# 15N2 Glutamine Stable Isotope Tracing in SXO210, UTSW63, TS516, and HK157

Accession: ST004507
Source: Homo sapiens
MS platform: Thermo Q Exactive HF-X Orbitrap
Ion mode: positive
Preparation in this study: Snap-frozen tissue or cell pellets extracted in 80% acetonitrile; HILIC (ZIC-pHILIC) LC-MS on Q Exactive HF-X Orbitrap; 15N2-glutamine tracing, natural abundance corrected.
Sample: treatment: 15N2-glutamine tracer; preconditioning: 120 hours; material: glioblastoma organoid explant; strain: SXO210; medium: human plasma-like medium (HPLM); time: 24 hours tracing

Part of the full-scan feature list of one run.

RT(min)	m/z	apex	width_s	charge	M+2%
10.80	199.038	7.7e4	21	-	-
10.80	242.174	5.7e4	17	-	-
10.82	106.086	1.3e6	6	-	-
10.82	144.927	3.3e5	10	-	-
10.82	82.052	6.1e4	12	-	-
10.82	194.997	5.3e4	9	-	-
10.82	433.329	4.1e4	32	-	-
10.83	124.087	4.4e5	10	-	-
10.83	136.061	3.2e5	237	1	-
10.83	210.997	2.5e5	92	-	-
10.83	94.065	2.0e5	29	-	-
10.83	212.088	1.6e5	12	-	-
10.83	146.081	9.0e4	7	-	-
10.83	127.050	6.6e4	6	-	-
10.83	228.089	5.2e4	33	-	-
10.83	155.106	4.6e4	6	-	-
10.83	156.040	4.2e4	33	-	-
10.83	281.051	4.2e4	9	-	-
10.83	86.071	4.0e4	6	-	-
10.83	139.111	3.8e4	12	-	-
10.85	74.096	1.1e6	35	-	-
10.85	194.117	3.1e5	68	-	-
10.85	193.001	1.2e5	23	-	-
10.85	208.117	4.9e4	43	-	-
10.87	181.028	6.2e5	263	-	-
10.87	94.929	1.2e5	88	-	-
10.87	370.294	1.1e5	33	-	-
10.87	248.953	1.1e5	15	-	-
10.87	353.025	9.5e4	44	-	-
10.87	180.903	8.1e4	15	-	-
10.87	206.066	5.5e4	67	-	-
10.87	213.093	4.7e4	16	-	-
10.87	140.037	4.1e4	12	-	-
10.87	346.981	3.9e4	14	-	-
10.87	359.006	3.8e4	28	-	-
10.89	144.927	3.9e5	105	-	-
10.89	160.901	2.3e5	37	-	-
10.89	116.107	5.3e4	63	-	-
10.89	100.039	4.4e4	91	-	-
10.91	194.084	6.3e4	25	-	-
